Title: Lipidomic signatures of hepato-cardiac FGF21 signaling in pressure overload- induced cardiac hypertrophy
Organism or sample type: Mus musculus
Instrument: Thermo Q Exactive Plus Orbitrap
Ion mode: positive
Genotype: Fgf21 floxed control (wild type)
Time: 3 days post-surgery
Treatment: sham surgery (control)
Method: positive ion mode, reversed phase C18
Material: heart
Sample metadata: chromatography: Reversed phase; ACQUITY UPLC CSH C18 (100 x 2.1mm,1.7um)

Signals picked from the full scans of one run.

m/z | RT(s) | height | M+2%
758.5124 | 338 | 1.4e5 | -
846.5734 | 338 | 9.9e4 | -
445.3668 | 338 | 7.2e4 | -
906.5762 | 338 | 6.9e4 | -
647.5028 | 339 | 1.3e6 | -
811.5055 | 339 | 9.8e5 | 7
875.6261 | 339 | 9.4e5 | -
625.5186 | 339 | 6.3e5 | -
889.6416 | 339 | 5.4e5 | -
692.5219 | 339 | 4.0e5 | -
766.5382 | 339 | 3.7e5 | -
902.5736 | 339 | 3.0e5 | 24
826.4763 | 339 | 2.2e5 | -
769.5566 | 339 | 2.1e5 | -
885.5465 | 339 | 2.0e5 | -
647.4823 | 339 | 1.9e5 | -
458.4711 | 339 | 1.0e5 | -
648.4767 | 339 | 9.6e4 | -
327.0073 | 339 | 8.7e4 | -
799.5664 | 339 | 8.5e4 | -
797.5303 | 339 | 7.9e4 | -
297.2416 | 339 | 7.8e4 | -
845.4391 | 339 | 7.7e4 | -
866.6275 | 339 | 1.7e5 | -
404.4088 | 339 | 1.5e5 | -
914.6367 | 339 | 1.2e5 | -
199.3665 | 339 | 1.1e5 | -
500.3702 | 339 | 8.7e4 | -
336.2006 | 339 | 7.5e4 | -
184.0730 | 340 | 1.4e6 | -
864.6209 | 340 | 1.0e6 | -
848.5414 | 340 | 3.7e5 | -
195.1223 | 340 | 2.0e5 | -
864.6013 | 340 | 2.0e5 | 30
440.3579 | 340 | 1.7e5 | -
647.4685 | 340 | 1.3e5 | -
286.3096 | 340 | 1.2e5 | -
865.5480 | 340 | 1.2e5 | -
814.5557 | 340 | 1.1e5 | -
516.3312 | 340 | 1.0e5 | -
694.4592 | 340 | 8.8e4 | -
358.3671 | 340 | 7.5e4 | -
309.2263 | 340 | 7.3e4 | -
865.5685 | 341 | 7.5e5 | -
649.5189 | 341 | 7.4e5 | 14
821.5830 | 341 | 1.8e5 | -
798.5644 | 341 | 1.2e5 | -
861.5469 | 341 | 9.9e4 | -
512.4151 | 341 | 8.0e4 | -
939.6776 | 341 | 7.7e4 | -
290.1590 | 341 | 7.4e4 | -
556.4413 | 341 | 7.4e4 | -
828.5499 | 342 | 1.4e6 | -
746.5123 | 342 | 3.9e5 | -
601.5183 | 342 | 3.0e5 | -
935.6463 | 342 | 2.7e5 | 22
893.5996 | 342 | 2.5e5 | 31
383.0287 | 342 | 1.3e5 | -
383.2794 | 342 | 9.4e4 | -
227.1272 | 342 | 7.8e4 | -
211.1324 | 342 | 7.1e4 | -
738.5066 | 343 | 1.3e6 | 11
865.6245 | 343 | 5.4e5 | -
828.5330 | 343 | 1.9e5 | -
510.3697 | 344 | 6.7e5 | -
838.6052 | 344 | 4.7e5 | -
765.0519 | 344 | 3.9e5 | -
844.5235 | 344 | 1.9e5 | -
949.6627 | 344 | 1.7e5 | -
715.5744 | 344 | 1.7e5 | -
907.6179 | 344 | 1.6e5 | -
850.2492 | 344 | 1.5e5 | 51
482.4042 | 344 | 1.4e5 | -
802.5359 | 345 | 5.7e5 | -
844.5825 | 345 | 2.7e5 | -
688.4905 | 345 | 1.7e5 | -
195.1224 | 345 | 1.5e5 | -
162.1274 | 345 | 7.6e4 | -
719.5696 | 346 | 1.7e6 | 10
762.5069 | 346 | 1.5e6 | 9
171.1488 | 346 | 6.2e5 | -
829.5368 | 346 | 9.3e4 | -
741.5502 | 346 | 8.2e4 | -
784.4892 | 346 | 7.2e4 | -
747.5171 | 348 | 1.2e6 | 10
854.5656 | 348 | 9.3e5 | -
769.4990 | 348 | 6.6e5 | 12
890.6371 | 348 | 6.6e5 | 17
792.5751 | 348 | 6.1e5 | -
848.6357 | 348 | 3.0e5 | -
734.5783 | 348 | 2.1e5 | -
834.6210 | 348 | 2.1e5 | -
337.2727 | 348 | 1.0e5 | -
870.5415 | 348 | 9.4e4 | -
572.5244 | 348 | 9.1e4 | -
452.3936 | 348 | 8.9e4 | -
446.3104 | 348 | 8.9e4 | -
791.4810 | 348 | 8.5e4 | -
720.4963 | 348 | 1.0e6 | 11
877.6249 | 348 | 2.0e5 | -
810.6002 | 348 | 1.6e5 | -
817.5942 | 348 | 1.3e5 | -
824.5780 | 348 | 1.3e5 | -
526.2922 | 348 | 7.8e4 | -
851.6332 | 349 | 1.7e5 | -
738.5428 | 349 | 1.7e5 | -
742.4787 | 349 | 9.2e4 | -
426.8223 | 349 | 8.7e4 | -
634.5403 | 349 | 7.8e4 | -
752.5588 | 349 | 7.7e4 | -
1034.7965 | 350 | 5.1e5 | 24
840.5497 | 350 | 3.9e5 | -
562.5189 | 350 | 2.2e5 | -
846.5984 | 350 | 2.0e5 | -
345.6033 | 350 | 1.3e5 | -
625.5873 | 350 | 1.3e5 | -
639.6029 | 350 | 9.2e4 | -
667.6341 | 350 | 8.9e4 | -
638.5829 | 350 | 7.2e4 | -
517.9020 | 351 | 1.1e6 | -
176.1278 | 351 | 9.5e4 | -
613.5186 | 352 | 4.0e5 | -
890.5745 | 352 | 3.1e5 | -
866.5896 | 352 | 1.3e5 | -
718.5380 | 353 | 2.9e5 | -
627.5345 | 353 | 1.3e5 | -
873.5455 | 353 | 1.2e5 | -
873.6303 | 353 | 1.0e5 | -
904.5903 | 353 | 1.0e5 | -
750.5071 | 354 | 1.7e6 | 11
772.4891 | 354 | 9.2e4 | -
208.1328 | 354 | 8.9e4 | -
525.0452 | 355 | 1.0e6 | -
171.1852 | 355 | 9.6e5 | -
787.0630 | 355 | 7.6e5 | -
817.5820 | 355 | 3.4e5 | -
760.5853 | 355 | 1.8e5 | -
836.5563 | 356 | 3.1e5 | 16
394.2862 | 356 | 2.3e5 | -
394.0353 | 356 | 2.2e5 | -
790.5570 | 356 | 2.1e5 | -
760.5647 | 356 | 1.7e5 | -
195.7660 | 356 | 8.4e4 | -
843.6289 | 356 | 7.1e4 | -
826.6061 | 357 | 3.0e5 | -
805.0507 | 357 | 1.8e5 | -
838.5364 | 357 | 1.2e5 | -
1195.3301 | 357 | 1.0e5 | -
852.6104 | 357 | 8.7e4 | -
1004.7595 | 357 | 7.4e4 | -
742.5748 | 358 | 1.8e5 | -
872.6268 | 358 | 1.7e5 | -
872.5379 | 358 | 1.6e5 | -
721.5716 | 358 | 1.3e5 | -
811.5290 | 358 | 1.3e5 | -
801.5394 | 358 | 7.2e4 | -
714.5068 | 359 | 5.3e5 | -
820.5241 | 359 | 4.3e5 | -
915.6777 | 359 | 1.2e5 | -
885.4923 | 359 | 9.0e4 | -
318.3147 | 359 | 7.5e4 | -
851.6339 | 359 | 4.2e5 | -
426.3205 | 359 | 3.4e5 | -
889.5284 | 359 | 1.9e5 | -
214.2273 | 359 | 1.2e5 | -
156.1380 | 359 | 1.0e5 | -
198.1485 | 359 | 7.0e4 | -
169.1696 | 360 | 1.3e6 | -
746.5123 | 360 | 9.0e5 | -
283.1744 | 360 | 1.3e5 | -
554.4774 | 360 | 9.1e4 | -
768.4958 | 360 | 7.1e4 | -
862.5080 | 360 | 6.9e4 | -
848.5777 | 360 | 6.9e4 | -
195.1224 | 363 | 1.6e5 | -
765.6360 | 363 | 8.9e4 | -
788.5579 | 363 | 1.2e6 | -
376.2944 | 363 | 8.7e5 | -
186.0578 | 363 | 6.0e5 | -
786.5038 | 363 | 5.4e5 | -
836.5191 | 363 | 2.4e5 | -
808.4853 | 363 | 7.8e4 | -
760.4896 | 364 | 1.8e5 | -
589.5187 | 364 | 1.5e5 | -
908.6158 | 364 | 1.0e5 | -
390.2841 | 364 | 7.2e4 | -
866.5731 | 364 | 7.2e4 | -
353.2916 | 367 | 3.8e5 | -
798.5041 | 367 | 2.2e5 | -
392.2634 | 367 | 8.3e4 | -
420.2584 | 367 | 7.5e4 | -
346.2216 | 368 | 1.3e5 | -
230.2473 | 368 | 9.8e4 | -
334.2214 | 368 | 9.2e4 | -
402.2842 | 368 | 8.6e4 | -
839.5737 | 368 | 8.4e4 | -
416.3726 | 368 | 8.1e4 | -
812.5190 | 369 | 5.9e5 | -
366.2478 | 369 | 1.5e5 | -
460.2681 | 369 | 1.4e5 | -
